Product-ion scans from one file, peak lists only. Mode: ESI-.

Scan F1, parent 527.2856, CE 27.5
m/z 59.012=57 101.023=40 253.092=179 291.196=999 292.200=113

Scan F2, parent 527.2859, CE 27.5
m/z 57.033=37 59.012=171 71.013=272 72.992=91 75.007=248 85.028=320 87.008=96 89.023=65 95.013=71 99.008=107 103.002=31 113.023=414 117.018=43 152.995=66 175.024=54 205.071=30 249.061=115 267.072=99 277.217=679 278.221=66 509.273=37 527.286=999

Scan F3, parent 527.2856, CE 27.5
m/z 57.033=33 59.012=151 71.012=171 72.992=63 75.007=201 85.028=195 87.008=82 89.023=34 95.013=51 99.007=93 113.023=264 117.018=31 175.024=46 249.061=224 267.071=38 277.217=750 278.221=67 509.273=33 527.286=999

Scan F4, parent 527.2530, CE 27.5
m/z 71.012=67 78.985=57 79.956=78 80.964=590 85.028=27 87.007=27 94.980=151 106.980=31 125.023=29 134.975=52 148.991=58 152.985=53 164.985=118 225.007=143 227.201=25 299.044=33 527.253=999

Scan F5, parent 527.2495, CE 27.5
m/z 55.018=13 57.033=16 58.005=17 59.013=238 71.013=279 72.992=18 73.028=72 83.013=52 85.028=114 87.007=20 89.023=117 95.013=22 99.008=30 101.023=216 113.023=108 119.034=52 159.029=15 161.045=50 193.050=16 275.202=13 303.196=16 347.186=23 365.194=24 497.239=15 527.250=999

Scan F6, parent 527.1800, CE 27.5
m/z 71.012=43 78.984=33 79.956=65 80.964=385 85.028=17 87.007=16 94.980=102 101.023=18 106.980=24 122.975=38 134.975=21 148.991=33 152.986=38 164.985=56 183.138=28 206.996=17 225.007=135 299.043=18 527.180=999

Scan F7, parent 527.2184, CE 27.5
m/z 59.012=200 61.987=89 71.012=83 74.023=181 82.029=55 84.044=97 86.024=86 99.055=73 125.035=131 143.045=101 193.123=55 210.149=43 212.164=57 260.166=52 278.177=120 296.187=110 305.223=50 329.233=41 330.174=41 422.229=206 456.217=999 457.220=165 500.205=56

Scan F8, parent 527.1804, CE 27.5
m/z 71.013=61 78.985=52 79.956=94 80.964=595 87.007=27 94.980=151 106.980=28 122.974=28 125.024=26 134.975=48 148.990=55 152.985=40 164.985=134 183.138=51 206.996=26 225.007=208 527.180=999

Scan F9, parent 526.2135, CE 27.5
m/z 59.012=312 61.987=999 71.012=167 78.958=112 80.964=74 85.028=70 99.007=113 101.023=108 113.023=87 117.033=118 183.138=283 211.133=76 283.062=176 295.061=100 309.078=101 311.056=278 323.054=213 336.098=75 337.070=221 341.067=140 353.067=97 363.050=85 367.081=102 401.087=149 413.086=116 427.103=191 432.156=163 437.089=110 450.165=188 453.082=400 463.219=524 467.097=103 476.147=98 494.156=296 508.171=450 509.177=77

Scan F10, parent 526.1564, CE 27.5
m/z 59.012=331 71.012=271 72.992=166 75.007=619 85.028=124 87.008=62 89.023=169 101.023=176 113.023=131 115.002=59 116.049=681 117.053=40 119.034=57 128.049=155 130.065=103 135.029=444 154.064=40 156.080=66 157.052=50 158.060=981 159.063=45 161.045=178 166.065=63 175.024=52 184.076=176 210.055=999 211.059=62 226.051=65 320.113=50 364.140=122 390.119=55 406.114=44 408.130=727 409.133=94

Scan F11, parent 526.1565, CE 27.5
m/z 59.013=243 61.987=58 71.013=239 72.992=62 75.008=622 83.012=44 85.028=63 87.008=304 89.023=160 96.959=42 99.008=81 101.023=107 111.008=73 113.023=66 115.003=765 116.050=369 117.018=120 128.049=75 130.065=54 130.086=70 135.029=283 139.003=65 158.060=393 161.044=61 172.040=51 174.016=88 175.024=999 184.076=58 188.071=52 200.071=63 210.055=64 408.130=485 409.132=72 465.249=56 466.136=155 482.274=47

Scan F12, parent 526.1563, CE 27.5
m/z 59.013=371 61.987=42 71.012=322 72.992=198 75.007=489 85.028=115 87.007=78 89.023=217 101.023=176 104.066=43 113.023=126 115.002=72 116.049=734 119.033=46 128.050=136 130.065=125 135.029=601 140.049=51 154.066=58 157.053=46 158.060=936 161.045=201 166.065=44 175.024=78 179.056=63 184.076=151 185.080=51 210.055=999 211.059=47 226.050=91 246.077=52 320.113=83 364.141=100 390.119=94 408.130=719 409.134=93

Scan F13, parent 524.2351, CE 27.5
m/z 61.987=999

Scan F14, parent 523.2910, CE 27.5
m/z 72.992=67 99.008=105 113.995=278 156.005=486 174.016=999 361.274=61 423.275=355 424.277=48 463.270=231

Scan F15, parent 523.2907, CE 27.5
m/z 99.008=59 113.995=158 156.005=157 174.016=999 175.020=41 423.275=118 463.270=86

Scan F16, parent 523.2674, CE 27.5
m/z 78.958=272 152.995=440 195.138=243 227.033=50 277.217=194 295.228=828 296.231=87 523.267=999

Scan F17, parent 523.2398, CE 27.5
m/z 59.012=233 71.013=258 73.028=45 85.028=94 87.007=211 89.023=85 99.008=49 101.023=90 113.024=43 161.045=165 179.055=999 181.122=46 199.133=53 209.045=55 343.175=81 361.187=595 362.189=60

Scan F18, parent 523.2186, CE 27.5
m/z 59.013=240 71.013=183 73.028=43 85.028=82 89.023=75 101.023=145 109.029=51 113.023=59 119.034=41 121.028=117 122.036=103 146.037=45 147.044=68 164.047=43 165.055=244 179.071=139 343.155=61 346.143=103 361.166=947 362.169=117 523.218=999

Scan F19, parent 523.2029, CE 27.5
m/z 71.013=65 85.028=49 87.007=131 137.096=78 155.107=999 156.110=50 161.045=138 179.055=721 199.097=480 343.140=249 361.150=582 362.154=57

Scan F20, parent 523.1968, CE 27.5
m/z 61.987=41 146.036=227 161.060=65 164.047=161 179.070=337 237.055=46 240.042=412 241.045=40 255.066=102 265.050=68 270.089=40 283.061=173 298.084=374 299.088=43 313.108=999 314.112=108 343.118=176

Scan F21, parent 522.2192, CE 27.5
m/z 59.013=219 61.987=999

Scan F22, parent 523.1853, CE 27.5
m/z 59.013=92 61.987=65 71.013=113 73.028=32 78.958=183 78.985=58 79.956=103 80.964=608 85.028=55 87.007=31 94.980=146 101.023=61 106.980=37 122.975=53 125.023=42 134.975=50 148.990=55 152.985=75 152.995=25 164.985=132 182.996=28 206.996=28 223.133=28 225.007=190 285.041=39 287.165=32 297.040=27 299.047=32 343.046=42 411.070=38 523.184=999

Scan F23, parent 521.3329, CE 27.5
m/z 59.012=320 61.987=15 71.013=122 73.028=35 83.012=24 85.028=47 89.023=26 99.008=13 101.023=74 113.023=43 161.045=17 313.238=20 341.270=29 359.280=182 360.284=21 461.311=39 479.320=17 503.320=14 521.333=999

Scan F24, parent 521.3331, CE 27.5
m/z 59.013=310 71.013=110 73.028=32 83.013=15 85.028=50 89.023=37 101.023=62 113.023=45 313.239=27 317.270=26 341.269=57 359.280=229 360.283=32 461.312=107 462.316=18 479.322=63 521.333=999

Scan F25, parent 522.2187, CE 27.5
m/z 59.013=354 61.987=999

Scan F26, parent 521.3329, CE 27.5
m/z 59.012=78 71.012=51 179.055=206 313.238=59 359.280=999 360.284=119 521.334=270

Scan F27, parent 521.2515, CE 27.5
m/z 78.958=725 96.968=58 152.995=608 171.006=104 195.138=149 223.133=86 227.032=54 275.201=55 293.212=694 294.215=64 521.252=999

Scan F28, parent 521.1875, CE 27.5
m/z 59.013=999 69.033=103 71.013=759 72.992=108 73.028=265 81.033=95 85.028=225 87.007=71 89.023=357 95.108=54 97.028=152 101.023=480 103.039=232 119.034=195 123.008=183 125.024=501 138.031=265 145.049=66 152.031=64 163.060=543 247.081=132 248.826=66 307.103=302

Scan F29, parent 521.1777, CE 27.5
m/z 172.039=42 204.066=111 248.056=46 253.134=82 295.108=44 296.115=42 297.124=252 325.119=65 355.130=371 356.134=46 399.119=159 401.135=86 431.145=999 432.148=153 443.146=86 461.156=127 485.156=56 521.178=339

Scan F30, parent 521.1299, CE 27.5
m/z 59.013=253 71.012=165 73.028=50 85.028=115 89.023=71 101.023=96 107.049=500 113.023=54 121.028=228 122.036=295 137.023=64 154.026=54 182.022=48 211.076=51 229.087=730 230.089=58 273.077=410 359.280=236 435.129=121 477.140=999 478.145=150

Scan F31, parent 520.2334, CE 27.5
m/z 58.028=147 59.012=109 71.012=43 74.023=303 82.028=40 86.023=110 87.055=52 99.055=280 101.071=66 102.055=42 109.039=50 125.035=69 127.050=51 128.034=719 135.055=93 143.045=999 146.045=95 153.066=71 166.097=41 167.045=56 167.082=75 179.045=259 192.077=41 197.055=44 210.088=211 213.148=82 247.138=102 254.078=481 272.089=659 273.091=57 308.074=97 391.192=98 502.223=135 520.233=874

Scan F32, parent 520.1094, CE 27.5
m/z 59.012=153 97.028=151 109.028=206 123.044=139 125.023=299 133.028=177 137.024=295 149.023=214 151.002=131 152.071=435 153.018=212 165.018=248 167.034=342 176.034=157 177.018=173 179.034=191 183.029=131 193.014=353 195.029=170 206.045=242 223.024=132 232.024=137 251.018=154 297.124=263 313.035=123 314.042=119 326.090=257 343.046=142 355.129=291 382.056=188 399.119=300 400.067=482 431.146=908 462.080=128 502.100=420 520.109=999

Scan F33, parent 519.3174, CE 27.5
m/z 59.013=118 71.013=79 72.992=11 73.028=14 83.012=9 85.028=30 89.023=35 95.012=9 101.023=58 113.023=30 119.034=11 185.118=20 195.138=8 223.134=93 253.092=27 309.244=35 327.254=76 339.253=82 340.255=8 357.264=189 358.267=24 459.225=11 489.306=29 501.308=8 519.317=999

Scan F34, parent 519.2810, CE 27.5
m/z 59.013=999 71.013=64 101.023=47 399.238=52

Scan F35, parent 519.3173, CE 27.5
m/z 59.012=170 71.012=77 85.028=45 101.023=50 179.055=156 311.222=43 357.264=999 358.268=123 519.318=378

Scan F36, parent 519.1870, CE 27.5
m/z 58.004=70 59.012=999 71.013=606 73.028=83 74.023=131 85.028=147 87.008=75 89.023=609 99.055=83 101.023=309 113.023=205 119.034=242 128.034=230 133.028=84 143.045=332 160.007=85 161.044=67 179.056=79 239.129=121 254.078=69 263.072=82 265.143=73 272.089=83 281.082=123 297.041=259 306.076=362 307.079=306 308.072=70 309.077=514 313.071=428 323.091=77 324.100=223 339.054=167 339.123=500 357.062=987 358.064=110

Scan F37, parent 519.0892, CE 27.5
m/z 59.013=173 71.013=42 133.028=77 135.982=49 285.040=97 297.040=320 298.046=55 299.056=192 325.035=262 327.051=140 343.046=999 344.049=93 429.082=203

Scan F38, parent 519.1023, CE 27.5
m/z 96.959=999 176.986=756

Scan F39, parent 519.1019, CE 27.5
m/z 96.959=999 176.985=680

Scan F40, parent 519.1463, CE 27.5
m/z 61.987=999

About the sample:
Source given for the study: Passiflora edulis
MS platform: Q Exactive
Dataset: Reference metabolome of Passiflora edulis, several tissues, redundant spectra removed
